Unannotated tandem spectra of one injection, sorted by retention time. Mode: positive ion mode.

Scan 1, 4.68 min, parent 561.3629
strong (>30%): 561.362
weak (<5%): 110.100 125.023 144.079 145.023 159.024 245.148 277.143 305.055 319.896 323.986 331.952 396.171 409.197 445.279 497.957 502.396 515.085 525.301 533.508 542.398 558.410

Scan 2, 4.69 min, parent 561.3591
strong (>30%): 561.362
weak (<5%): 136.045 160.127 161.014 177.034 194.994 201.004 207.005 253.182 256.977 303.036 341.117 356.949 435.343 481.016 499.007 511.011 517.002 524.996 534.978 558.981 559.397

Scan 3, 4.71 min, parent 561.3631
strong (>30%): 561.361
weak (<5%): 118.095 138.956 183.184 203.055 216.948 217.091 228.011 261.076 263.072 276.119 285.251 289.069 295.082 297.338 329.176 355.311 438.948 448.105 481.282 507.574 509.912

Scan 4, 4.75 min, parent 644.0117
strong (>30%): 644.008
medium (5-30%): 133.081 136.999 151.040 153.044 165.082 185.019 221.109 285.062 317.067 330.080 354.704 395.858 507.931 519.655 534.012 549.029 551.250 623.007 624.229 641.293 641.983

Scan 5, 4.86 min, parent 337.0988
strong (>30%): 84.958 119.088 187.036 226.118 241.191 261.188 262.092 278.138 280.131 281.205 291.148 292.238 308.086 318.197 318.995 319.258 331.886 332.223 334.086 335.072 335.123 335.221

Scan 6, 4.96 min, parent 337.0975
strong (>30%): 165.997 186.944 201.081 229.111 229.234 246.103 293.230 335.152 335.215
medium (5-30%): 149.005 187.184 256.989 261.156 264.898 270.130 273.119 274.043 279.194 291.890 335.180

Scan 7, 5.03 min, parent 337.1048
strong (>30%): 337.104
medium (5-30%): 135.054 174.094 243.100 261.142 284.997 331.187 335.227
weak (<5%): 95.085 161.007 180.027 207.175 223.166 239.053 244.975 256.971 277.123 289.129 319.234 332.019 335.115

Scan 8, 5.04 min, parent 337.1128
strong (>30%): 109.066 123.043 188.103 207.127 209.000 225.112 231.986 247.199 250.148 273.113 277.180 283.094 283.163 295.722 297.059 300.983 302.104 311.154 313.005 333.257 335.176 335.211

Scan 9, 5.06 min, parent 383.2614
strong (>30%): 381.243 383.258
medium (5-30%): 99.987 123.040 137.054 196.940 216.097 225.028 229.076 254.133 257.149 271.074 294.084 307.234 324.323 325.329 329.054 331.178 336.933 345.004 363.258 365.155

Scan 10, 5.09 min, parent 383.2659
strong (>30%): 381.243 383.261
medium (5-30%): 134.070 137.061 139.075 197.038 204.926 209.074 225.028 249.208 277.854 280.012 293.138 321.134 346.913 347.269 351.020 352.025 360.019 367.278 370.018 371.881

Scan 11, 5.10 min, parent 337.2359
strong (>30%): 337.232
medium (5-30%): 177.062 189.114 204.125 219.050 221.107 265.768 312.223 317.181 317.210 318.137 319.095 319.219 320.227 329.149 335.182 335.226
weak (<5%): 123.111 152.954 250.176 283.030 293.116

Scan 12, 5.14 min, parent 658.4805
strong (>30%): 117.091 175.133 233.172
medium (5-30%): 99.083 118.097 173.122 175.109 176.136 197.026 278.951 291.211 322.132 374.032 407.301 465.347 501.355 513.086 572.134 592.380 609.994 629.038 656.364

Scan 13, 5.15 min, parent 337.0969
strong (>30%): 180.984 201.126 233.137 233.222 280.899 281.143 282.229 285.893 286.243 309.065 319.235 331.210 335.193 335.228
medium (5-30%): 245.031 257.069 335.306

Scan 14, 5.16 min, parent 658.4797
strong (>30%): 117.091 175.133 233.178
medium (5-30%): 101.098 115.077 118.094 135.102 176.134 234.180 291.215 407.300 513.946 658.487
weak (<5%): 142.942 172.876 247.094 251.183 350.254 371.201 409.307 639.470 656.734

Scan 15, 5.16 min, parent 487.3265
strong (>30%): 487.320
medium (5-30%): 178.986 200.994 210.065 235.084 248.968 285.080 300.038 314.282 337.116 372.147 389.215 408.994 419.179 435.075 437.190 445.288 446.266 456.053 458.023 460.228 485.338

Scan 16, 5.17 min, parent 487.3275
strong (>30%): 487.326
medium (5-30%): 95.085 176.955 295.021 299.251 309.042 329.145 331.890 384.181 398.898 420.712 445.256 460.133 465.076 483.085
weak (<5%): 84.043 223.065 225.154 363.023 406.125 438.196 440.178

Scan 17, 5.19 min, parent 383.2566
strong (>30%): 383.261
medium (5-30%): 122.106 143.001 178.100 197.156 217.140 324.323 325.179 340.028 358.056 368.245 381.242
weak (<5%): 155.030 224.917 246.915 283.149 332.237 339.020 340.298 359.212 367.384 373.968

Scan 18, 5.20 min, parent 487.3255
strong (>30%): 487.327
medium (5-30%): 162.114 313.273 373.197
weak (<5%): 125.023 133.066 149.132 171.013 172.946 191.996 203.004 203.052 237.959 243.933 255.008 277.027 299.255 300.258 323.050 447.311 472.367 477.436

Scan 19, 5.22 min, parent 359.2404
strong (>30%): 359.240
medium (5-30%): 85.026 95.011 95.050 109.100 111.047 127.130 133.099 145.068 189.092 196.956 217.144 224.961 247.164 296.081 305.171 319.197 335.035 341.248 342.257 349.012 357.202

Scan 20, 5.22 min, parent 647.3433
strong (>30%): 317.060 644.012
medium (5-30%): 98.983 109.028 155.014 162.923 163.019 207.005 239.072 246.191 313.276 355.246 423.058 440.865 450.184 516.857 551.072 589.002 612.072 629.337 644.931 645.013

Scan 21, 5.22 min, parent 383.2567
strong (>30%): 381.244 383.258
medium (5-30%): 127.071 138.145 147.117 172.958 177.077 231.075 265.216 274.046 321.172 338.194 339.228 342.210 345.131 351.228 359.091 367.181 367.258 367.370 368.322 381.301

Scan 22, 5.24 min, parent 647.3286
strong (>30%): 317.062 644.009
medium (5-30%): 109.028 113.022 127.044 138.054 171.006 173.022 183.007 200.137 207.010 281.036 313.281 318.057 335.250 337.103 338.208 429.180 467.026 605.033 631.316 644.997

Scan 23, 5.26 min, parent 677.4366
strong (>30%): 136.932 175.130 209.059 246.991 296.677 317.029 332.199 337.123 365.135 385.022 428.011 526.282 537.765 539.525 584.726 612.991 625.018 634.001 635.099 647.649 655.085 656.059

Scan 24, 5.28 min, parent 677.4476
strong (>30%): 677.444
medium (5-30%): 365.132 371.238 422.087 440.253 496.195 637.897 653.695 675.298 675.539
weak (<5%): 210.939 242.048 284.137 294.167 322.044 363.260 386.167 389.223 613.402 635.522 645.096 654.714

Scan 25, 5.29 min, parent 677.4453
strong (>30%): 677.449
medium (5-30%): 337.103 365.127
weak (<5%): 177.018 187.010 193.125 228.105 239.238 269.073 335.120 365.222 393.482 398.063 408.058 504.799 561.351 609.125 616.025 618.876 628.951 653.042 675.503

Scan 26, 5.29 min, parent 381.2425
strong (>30%): 151.112 157.081 160.085 172.953 195.120 208.976 218.070 229.165 245.943 247.013 247.935 275.923 301.071 323.190 331.221 341.014 346.141 352.206 361.023 365.254 379.222 379.265

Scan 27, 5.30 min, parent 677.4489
strong (>30%): 677.446
medium (5-30%): 115.082 538.518 675.029
weak (<5%): 113.035 166.083 184.079 225.078 282.056 291.247 417.001 445.178 464.327 471.107 480.318 514.260 534.758 591.035 620.186 637.572 643.492 653.074

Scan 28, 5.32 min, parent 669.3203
strong (>30%): 622.029 669.323
medium (5-30%): 216.033 228.982 337.115 339.039 355.159 365.155 393.091 404.099 418.989 423.263 427.155 470.962 473.135 511.067 525.279 608.069 608.169 622.620 623.018 624.078

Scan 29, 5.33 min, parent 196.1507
strong (>30%): 91.055 173.134 191.151 196.151
medium (5-30%): 81.000 81.077 95.060 107.051 123.076 126.089 127.069 135.044 151.042 151.146 154.050 154.939 163.084 172.104 174.980 182.111 191.027

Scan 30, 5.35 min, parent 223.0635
strong (>30%): 107.924 118.995 171.038 186.987 223.066
medium (5-30%): 151.031 159.935 165.029 169.023 186.094 191.028 194.986 200.970 207.037 208.972 209.017

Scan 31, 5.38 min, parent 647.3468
strong (>30%): 317.063 644.015
medium (5-30%): 98.984 116.995 127.037 171.004 173.021 207.004 222.997 225.009 243.026 245.048 281.044 318.061 398.187 411.145 562.686 629.329 645.024 645.421
weak (<5%): 139.070 319.069

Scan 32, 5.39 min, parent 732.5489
strong (>30%): 175.133 633.212 732.554
medium (5-30%): 117.081 159.009 188.040 195.981 222.046 290.092 310.985 313.284 356.961 463.306 562.857 650.405 658.368 675.036 689.025 689.066 712.107 713.742 726.966

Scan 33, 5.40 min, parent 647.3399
strong (>30%): 317.066 644.010
medium (5-30%): 98.987 109.027 127.038 133.087 173.022 183.006 207.003 243.033 278.907 281.040 299.040 318.066 319.073 341.951 354.132 476.328 555.260 558.331 629.328 644.995

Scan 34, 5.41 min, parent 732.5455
strong (>30%): 732.545
medium (5-30%): 99.077 115.034 117.074 117.094 175.137 184.056 184.073 189.125 219.059 221.026 233.171 256.010 287.010 349.254 393.129 618.937 631.132 652.300 677.009 715.527 729.619

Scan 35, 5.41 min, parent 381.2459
strong (>30%): 381.244
medium (5-30%): 83.024 109.102 379.237
weak (<5%): 79.017 91.055 151.982 165.125 197.003 197.058 214.120 231.202 235.139 331.214 336.886 351.258 353.758 360.250 363.003 363.220 369.019 377.242

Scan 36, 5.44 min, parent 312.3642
strong (>30%): 312.362
weak (<5%): 85.097 99.979 107.087 149.056 149.132 175.075 184.173 187.106 189.108 205.194 211.110 217.084 225.084 246.979 277.219 282.882 282.931 285.900 293.207 295.141 306.919

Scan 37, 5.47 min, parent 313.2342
strong (>30%): 149.061 313.235
medium (5-30%): 294.128 295.228 311.253
weak (<5%): 185.012 193.121 197.113 203.129 208.079 224.913 253.179 268.259 273.151 277.299 279.230 283.971 300.162 303.968 306.232 311.215 311.355

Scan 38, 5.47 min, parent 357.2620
strong (>30%): 357.258
medium (5-30%): 105.034 123.120 145.069 163.146 175.147 191.172 197.079 199.103 212.918 213.063 233.119 247.936 273.221 314.184 321.227 323.196 323.237 341.252 355.131 355.213 355.255

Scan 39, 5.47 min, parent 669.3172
strong (>30%): 622.022 669.318
medium (5-30%): 120.083 120.966 228.980 246.993 273.107 290.939 339.048 340.053 353.179 448.049 460.002 497.303 559.281 569.051 596.264 602.043 613.036 623.003 648.876 666.253

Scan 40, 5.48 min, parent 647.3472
strong (>30%): 317.062
medium (5-30%): 98.983 173.021 183.001 207.003 225.015 281.042 313.272 318.065 629.326 630.346 644.006
weak (<5%): 89.061 127.040 279.159 281.124 291.044 315.049 327.124 344.268 473.133 645.005

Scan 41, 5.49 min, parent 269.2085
strong (>30%): 269.208
medium (5-30%): 81.067 83.083 85.103 97.035 121.106 159.119 161.060 169.122 175.097 177.029 179.148 187.101 197.081 207.020 207.162 220.030 227.200 250.103
weak (<5%): 124.091 147.011 158.161

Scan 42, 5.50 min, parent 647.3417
strong (>30%): 317.062
medium (5-30%): 98.985 109.025 127.041 155.012 173.018 207.004 243.032 281.041 318.059 629.330 644.002 645.006
weak (<5%): 95.088 118.090 141.067 187.032 189.082 272.162 327.685 381.265 457.218

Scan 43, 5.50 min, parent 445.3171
strong (>30%): 445.313
medium (5-30%): 85.099 97.063 136.934 153.899 177.023 214.991 216.151 233.033 245.991 246.921 272.173 279.046 283.983 419.180 420.011 420.197 430.016 437.190 439.005 443.178 443.260

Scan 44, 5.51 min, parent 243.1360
strong (>30%): 243.136
weak (<5%): 86.098 161.057 161.133 171.070 175.109 193.044 195.060 197.192 205.106 209.184 221.043

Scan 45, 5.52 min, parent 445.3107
strong (>30%): 445.313
medium (5-30%): 86.100 103.984 137.132 155.069 217.121 243.135 303.203 309.036 336.328 345.203 387.049 402.186 411.026 417.220 419.176 420.261 426.754 428.517 431.188 437.183 443.205

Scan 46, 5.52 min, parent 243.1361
strong (>30%): 243.136
weak (<5%): 103.016 120.949 124.115 135.082 145.015 149.059 197.124 207.106 212.974 215.009 220.126 221.052 225.093 234.129 239.022

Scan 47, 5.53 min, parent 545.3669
strong (>30%): 298.347 545.368
medium (5-30%): 115.999 156.993 195.007 285.173 285.244 318.658 326.266 338.108 354.217 433.068 439.160 493.544 498.500 502.048 502.918 504.113 523.029 528.361 543.028 543.290

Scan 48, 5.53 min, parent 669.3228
strong (>30%): 669.323
medium (5-30%): 165.095 176.998 192.025 243.138 298.112 329.938 339.046 371.166 473.331 484.089 515.317 516.323 582.297 592.126 622.028 623.036 624.079 663.453 666.684 667.285 667.453

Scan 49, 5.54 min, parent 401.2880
strong (>30%): 401.290
weak (<5%): 97.093 120.091 138.065 143.011 145.891 179.012 195.984 207.002 243.206 258.918 294.877 299.688 304.121 319.122 361.030 367.003 376.654 398.366 399.119 399.309 399.410

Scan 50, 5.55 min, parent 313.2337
strong (>30%): 313.236
medium (5-30%): 149.060
weak (<5%): 101.051 105.030 105.066 121.096 150.068 150.137 171.078 187.109 188.998 195.143 213.108 225.171 266.936 268.256 273.037 293.180 295.227 299.263 303.185 311.173

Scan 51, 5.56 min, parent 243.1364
strong (>30%): 243.136
medium (5-30%): 168.155 168.989
weak (<5%): 155.107 160.073 163.093 171.068 225.149

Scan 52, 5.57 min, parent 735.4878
strong (>30%): 735.486
weak (<5%): 135.999 168.038 184.071 214.131 218.951 299.067 313.206 365.687 369.286 407.120 440.024 493.072 513.199 584.136 644.020 649.343 661.994 683.299 710.330 723.518 732.552

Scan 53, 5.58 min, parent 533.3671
strong (>30%): 533.365
medium (5-30%): 171.089 177.118 181.059 221.032 237.064 256.047 273.105 283.046 304.979 342.150 391.241 402.130 409.153 446.214 488.509 490.795 495.292 501.549 504.524 506.084 531.388

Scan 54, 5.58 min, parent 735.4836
strong (>30%): 735.490
weak (<5%): 189.048 232.996 264.993 330.339 339.025 364.112 432.220 477.061 561.333 642.494 643.264 648.993 664.049 690.356 708.096 711.029 718.767 729.948 731.525 732.369 733.450

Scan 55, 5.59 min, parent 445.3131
strong (>30%): 445.315
medium (5-30%): 419.173 437.187
weak (<5%): 137.098 175.976 235.053 250.928 263.997 273.191 276.301 300.291 306.229 319.164 325.093 326.273 342.023 345.016 347.204 359.252 409.013 434.754 439.979

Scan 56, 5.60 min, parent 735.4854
strong (>30%): 735.483
medium (5-30%): 184.071 267.003 290.220 298.133 377.126 377.255 460.162 701.551
weak (<5%): 117.089 233.107 301.147 311.027 329.169 374.228 386.092 540.095 548.975 657.034 671.360 693.022 732.639

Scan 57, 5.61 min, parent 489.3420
strong (>30%): 489.336
medium (5-30%): 83.084 155.013 167.026 184.071 219.006 240.006 259.003 277.004 279.061 357.136 387.196 419.183 431.097 437.201 442.199 465.198 467.049 467.261 469.361 484.950 487.329

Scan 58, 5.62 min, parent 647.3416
strong (>30%): 281.049 317.062
medium (5-30%): 81.033 98.985 109.029 127.038 171.002 173.020 207.008 243.028 282.043 313.281 318.071 629.327 630.330 644.015
weak (<5%): 93.045 225.019 240.234 337.108 509.518 645.416

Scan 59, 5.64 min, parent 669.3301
strong (>30%): 622.031 669.323
medium (5-30%): 100.946 105.014 111.004 120.087 176.995 189.030 263.011 291.200 295.159 301.224 313.267 339.040 340.223 383.038 430.263 482.431 515.337 623.043 645.338 667.544

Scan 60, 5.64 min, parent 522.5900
strong (>30%): 88.038 270.313 298.346 339.293 341.309 421.276 520.580
medium (5-30%): 85.104 257.076 271.816 322.209 333.235 337.976 374.844 381.374 387.146 433.168 441.872 474.869 480.249 503.133 508.300

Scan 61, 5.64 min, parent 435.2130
strong (>30%): 321.138 435.217
medium (5-30%): 88.074 115.077 146.977 159.109 221.055 231.029 240.135 257.140 265.939 275.038 302.221 322.143 331.209 350.925 370.156 379.719 394.289 414.713 430.930 433.265

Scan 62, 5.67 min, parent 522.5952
strong (>30%): 522.596
medium (5-30%): 341.305
weak (<5%): 106.051 117.093 130.996 184.074 208.004 248.954 268.174 270.316 277.147 298.351 311.111 317.168 341.397 350.155 353.299 354.294 421.272 463.062 478.025 494.233

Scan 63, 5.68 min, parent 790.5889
strong (>30%): 790.587
medium (5-30%): 99.081 115.073 117.089 131.072 156.986 175.132 184.074 274.059 289.017 329.187 387.675 465.039 522.135 523.379 553.016 685.214 773.568 775.600 775.864 784.448 788.912

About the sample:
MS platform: impact
Study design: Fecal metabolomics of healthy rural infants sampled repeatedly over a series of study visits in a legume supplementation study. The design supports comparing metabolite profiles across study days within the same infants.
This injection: method: C18 reverse phase, ESI positive, Maxis Impact HD; run type: blank
Title: Malawi Legume Study
Tags: Stool, metabolomics
